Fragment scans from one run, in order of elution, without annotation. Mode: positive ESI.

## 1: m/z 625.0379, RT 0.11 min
strong (>30%): 622.028 623.030
medium (5-30%): 455.984 477.988 540.004 558.013
weak (<5%): 393.969 475.992 541.007

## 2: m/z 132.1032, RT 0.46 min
strong (>30%): 86.098
medium (5-30%): 81.061 84.049 85.051 86.042 87.047 87.103 101.055 106.071
weak (<5%): 46.005

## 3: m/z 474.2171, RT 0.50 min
strong (>30%): 132.101
medium (5-30%): 60.062 86.098 98.089 116.073 133.049 133.105 136.076 145.055 147.111 163.062 172.080 181.043 182.081 184.063 207.045 210.080 212.056 231.064 238.062 239.072 240.106 242.023 256.073 256.108 258.113 259.129 260.130 282.133 283.028 284.092 285.086 294.114 302.101 346.094 459.135

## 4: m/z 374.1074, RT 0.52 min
strong (>30%): 123.044 136.076 165.054 182.081
medium (5-30%): 119.049 137.079 147.044 166.058
weak (<5%): 91.056 183.084

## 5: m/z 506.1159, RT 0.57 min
strong (>30%): 136.076 165.055 182.081
medium (5-30%): 119.048 123.044 137.079 147.043 166.057 183.083 213.010 222.058
weak (<5%): 95.054 98.984 112.048 124.048 139.056 148.047 181.073 186.018 227.063 304.067 322.078 323.073

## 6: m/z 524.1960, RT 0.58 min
strong (>30%): 136.076 165.055 182.080
medium (5-30%): 119.051 123.044 137.077 147.045 166.057 183.086
weak (<5%): 149.023 230.061 276.065

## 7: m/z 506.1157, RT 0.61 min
strong (>30%): 136.075 165.055 182.081
medium (5-30%): 95.053 98.984 103.056 113.037 119.050 123.043 136.112 137.078 147.042 148.053 152.068 166.057 167.015 179.043 183.084 207.025 227.067 238.031 286.162 324.070
weak (<5%): 86.099 112.063 121.066 123.952 126.055 132.060 140.038 164.995 211.147 225.033 256.056 282.079 447.106

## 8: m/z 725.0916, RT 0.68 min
strong (>30%): 104.071 622.027
medium (5-30%): 87.045 152.055 623.031
weak (<5%): 105.076 106.073 153.059 393.971 477.988 540.006 624.035

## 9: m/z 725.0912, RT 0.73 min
strong (>30%): 104.071 622.027
medium (5-30%): 86.063 87.046 623.033
weak (<5%): 540.007

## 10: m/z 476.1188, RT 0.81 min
strong (>30%): 163.039
medium (5-30%): 95.051 102.053 114.948 121.036 122.027 123.039 124.049 128.971 130.048 132.100 133.057 133.075 135.040 136.052 138.052 139.035 155.060 162.022 165.049 168.943 182.080 184.057 185.095 199.080 202.012 205.075 213.012 215.045 217.076 225.094 246.994 254.151 287.054 292.017 412.068

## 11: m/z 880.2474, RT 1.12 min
strong (>30%): 121.028 169.057
medium (5-30%): 121.067 122.028 142.045 145.047 148.041 189.046 207.076 217.046 223.071 231.070 235.059 242.059 243.070 244.060 250.081 258.041 259.065 265.070 267.088 268.086 271.055 273.076 283.080 284.079 289.070 301.060 315.106 331.080 402.111 430.161 451.121 516.192 544.836 713.979

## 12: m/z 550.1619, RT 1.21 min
strong (>30%): 176.015 238.016 385.082
medium (5-30%): 120.081 152.057 166.083 174.018 178.023 220.005 222.018 239.022 255.004 321.064 323.083 339.078 340.084 365.077 367.071 368.077 383.088 386.083 387.081
weak (<5%): 91.076 149.005 163.964 165.005 165.969 166.981 189.992 192.011 221.011 236.012 256.990 314.061 324.079 341.098

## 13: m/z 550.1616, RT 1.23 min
strong (>30%): 176.013 222.022 238.015 339.078 367.071 385.083 386.087
medium (5-30%): 91.053 103.056 110.959 119.084 120.080 121.082 149.005 174.019 177.019 178.012 179.022 189.994 192.009 196.090 208.997 220.004 223.016 236.020 239.019 255.001 294.035 296.030 323.084 340.088 349.062 368.075 384.090 387.085 388.081

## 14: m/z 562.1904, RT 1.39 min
strong (>30%): 152.056
medium (5-30%): 104.053 110.041 130.047 135.033 153.059 177.050 188.931 198.049 204.137 216.064 231.118 244.113 279.095 284.092 285.094 305.985 306.076 312.018 313.970 319.967 356.026 514.064
weak (<5%): 133.027 136.078 154.069 239.047 282.170 292.000 299.166 303.940 307.239 366.125 376.022 394.011 434.019

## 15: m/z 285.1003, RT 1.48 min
strong (>30%): 152.056
medium (5-30%): 110.037 135.031 153.042 153.058
weak (<5%): 120.078

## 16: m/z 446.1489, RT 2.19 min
strong (>30%): 152.056
medium (5-30%): 94.067 109.055 122.031 127.035 130.049 135.032 141.971 145.035 153.037 153.060 158.957 171.155 175.067 184.984 189.011 197.016 203.058 206.979 216.062 217.089 225.032 225.975 229.025 235.095 236.980 268.939 272.072 275.213 284.101 299.943 319.039 321.056 325.152 338.963 387.800

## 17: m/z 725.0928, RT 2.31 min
strong (>30%): 104.074 622.026 623.035
medium (5-30%): 86.062 87.044 105.064 106.071 139.035 151.051 163.032 215.095 234.102 286.034 338.074 374.982 375.032 383.890 471.453 488.885 493.870 500.066 504.465 507.036 510.008 539.068 540.019 548.522 553.961 558.000 562.204 599.608 621.897 626.521 644.008 672.001 695.988

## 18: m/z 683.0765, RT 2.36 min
strong (>30%): 622.026
medium (5-30%): 540.006 623.030
weak (<5%): 163.039 624.026

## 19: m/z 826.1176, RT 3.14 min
strong (>30%): 188.070 622.028
medium (5-30%): 189.073 205.097 623.030

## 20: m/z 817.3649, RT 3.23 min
strong (>30%): 188.070 205.096
medium (5-30%): 189.072 206.099 409.187
weak (<5%): 146.059

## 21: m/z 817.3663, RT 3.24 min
strong (>30%): 188.070 205.096
medium (5-30%): 189.074 206.100 409.186
weak (<5%): 146.059

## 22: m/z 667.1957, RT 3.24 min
strong (>30%): 188.070 259.013 277.028 446.078 463.106 464.107
medium (5-30%): 130.064 131.075 132.080 146.060 147.026 159.090 205.095 215.021 231.026 244.002 258.016 278.025 279.029 315.005 316.035 332.028 333.040 334.045 372.104 389.081 402.090 418.080 428.067 445.094 447.076 461.112 462.114 464.163 465.110 540.158

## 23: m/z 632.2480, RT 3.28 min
strong (>30%): 188.069 205.097 447.133
medium (5-30%): 118.063 132.079 146.061 160.107 170.061 174.034 186.024 189.076 190.079 206.099 215.008 227.110 229.146 243.043 244.040 259.057 261.057 265.050 276.025 279.065 280.073 305.047 316.059 353.114 386.161 388.227 402.107 430.108 432.038 448.134 452.110 468.875 520.080

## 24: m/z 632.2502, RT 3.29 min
strong (>30%): 188.070 205.097 243.044 261.050 279.064 447.133
medium (5-30%): 130.061 132.074 133.084 143.071 144.085 146.059 155.028 176.979 187.110 189.075 190.071 196.040 206.101 227.086 231.037 280.063 296.078 316.060 321.085 360.890 375.159 388.109 402.113 403.113 430.090 431.107 447.032 447.242 448.134 452.129

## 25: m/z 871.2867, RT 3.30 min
strong (>30%): 463.105 464.105
medium (5-30%): 99.951 130.070 188.072 205.098 261.029 277.029 332.030 333.040 335.041 345.067 356.980 402.096 446.076 461.114 462.113 465.103 721.111
weak (<5%): 206.102 213.042 242.107 259.017 259.976 275.035 277.127 401.108 411.145 419.097 446.990 447.083 461.074 466.098 483.103 724.239 812.004

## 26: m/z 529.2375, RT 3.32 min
strong (>30%): 188.071
medium (5-30%): 144.079 146.060 189.071 205.096 206.101 261.052 447.127
weak (<5%): 118.066 147.062 159.092 174.020 243.044 430.095

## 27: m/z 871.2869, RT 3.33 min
strong (>30%): 463.103 464.105
medium (5-30%): 84.083 188.068 205.096 277.027 333.033 333.056 365.023 446.076 447.084 461.108 462.128 463.182 465.104 467.115 721.120
weak (<5%): 146.064 189.074 199.971 253.012 261.032 271.164 278.020 318.954 334.041 373.105 390.082 403.093 417.222 420.094 466.100 467.038 556.083 667.186 689.577

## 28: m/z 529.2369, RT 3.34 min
strong (>30%): 188.070
medium (5-30%): 146.060 159.095 189.074 205.096 206.104 261.054
weak (<5%): 118.062 132.080 144.082 147.061

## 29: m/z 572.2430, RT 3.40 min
strong (>30%): 188.072 206.101
medium (5-30%): 90.054 91.056 100.044 100.108 112.078 116.028 136.066 146.058 146.078 148.050 152.052 160.093 165.081 169.096 169.818 170.078 176.030 189.079 205.095 207.104 244.134 261.053 277.060 279.074 289.062 296.129 303.961 339.091 365.962 386.118 416.204 421.069 447.056 476.092

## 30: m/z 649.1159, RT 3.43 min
strong (>30%): 288.037 514.059
medium (5-30%): 112.051 122.064 136.066 147.060 162.068 173.062 176.995 189.079 190.052 190.978 205.093 218.991 242.132 266.006 268.131 270.019 289.036 291.168 306.045 319.042 363.031 368.002 369.389 370.135 386.011 392.780 397.119 409.163 447.134 447.226 458.143 514.115 622.038 649.111

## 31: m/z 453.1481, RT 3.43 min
strong (>30%): 146.060 188.071
medium (5-30%): 147.064 159.089 189.071 205.097
weak (<5%): 132.082 144.080 170.061 206.098

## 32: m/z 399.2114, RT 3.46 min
strong (>30%): 188.070
medium (5-30%): 115.962 146.060 159.091 189.072 205.095
weak (<5%): 118.065 143.071 144.082 160.081 170.060

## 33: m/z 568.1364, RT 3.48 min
strong (>30%): 177.031 231.041
medium (5-30%): 112.039 130.049 131.047 136.038 140.016 142.030 170.026 171.030 178.035 179.028 181.056 184.062 187.057 188.070 189.068 189.123 197.038 201.030 215.045 235.020 243.042 244.043 245.059 247.059 257.084 266.077 271.019 288.060 289.051 297.095 300.053 306.074 421.081 475.101

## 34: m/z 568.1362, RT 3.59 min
strong (>30%): 177.032 231.043 243.043
medium (5-30%): 130.049 131.046 136.039 140.015 142.033 149.046 155.080 160.007 168.008 170.027 178.034 179.029 211.071 215.045 232.044 235.018 245.059 246.060 265.031 271.024 288.065 289.053 306.074 318.057 421.082 422.087 475.092 550.122
weak (<5%): 92.018 185.040 241.025 347.056 551.131

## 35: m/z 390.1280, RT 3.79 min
strong (>30%): 120.045 344.126
medium (5-30%): 83.065 92.055 93.030 107.054 120.082 121.048 122.055 127.052 133.049 141.018 143.023 149.026 150.063 156.076 163.039 167.103 181.099 184.996 197.077 210.088 213.076 224.089 225.096 226.108 227.112 241.079 250.102 253.096 254.093 257.090 271.103 299.117 326.118 345.125

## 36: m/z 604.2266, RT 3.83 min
strong (>30%): 261.108 358.159
medium (5-30%): 104.054 110.079 111.057 126.064 142.051 159.080 171.076 171.158 172.081 173.143 211.103 211.153 219.080 220.074 220.095 229.072 242.119 247.069 249.075 260.131 262.107 263.114 307.134 357.214 359.161 360.041 360.164 378.101 445.162 540.010 586.250
weak (<5%): 86.062 230.122 232.056

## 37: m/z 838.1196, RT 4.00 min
strong (>30%): 217.096 622.029
medium (5-30%): 144.080 623.030
weak (<5%): 218.100 624.035

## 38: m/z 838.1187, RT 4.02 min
strong (>30%): 217.097 622.029
medium (5-30%): 144.081 623.030
weak (<5%): 145.083 218.099 624.036

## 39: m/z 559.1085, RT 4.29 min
strong (>30%): 163.039
medium (5-30%): 117.033 135.045 145.027 164.042 188.070 206.092 234.966 302.992 310.991 330.991 372.992 378.986 391.019 409.018 410.025 411.019
weak (<5%): 89.043 109.075 120.081 130.053 144.078 146.028 179.053 189.071 236.966 326.996 332.993 344.999 389.022 407.019 408.233 412.022 413.023 427.029 427.064

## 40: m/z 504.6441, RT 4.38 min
strong (>30%): 271.059
medium (5-30%): 122.026 143.116 147.043 272.063
weak (<5%): 163.040 433.110

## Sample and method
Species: Solanum tuberosum
Acquired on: maXis Impact
Preparation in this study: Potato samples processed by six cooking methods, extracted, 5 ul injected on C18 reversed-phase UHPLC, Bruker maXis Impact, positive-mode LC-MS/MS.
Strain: Mountain Rose
Treatment: raw (unprocessed)
Material: potato tuber
Flesh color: Red
Method: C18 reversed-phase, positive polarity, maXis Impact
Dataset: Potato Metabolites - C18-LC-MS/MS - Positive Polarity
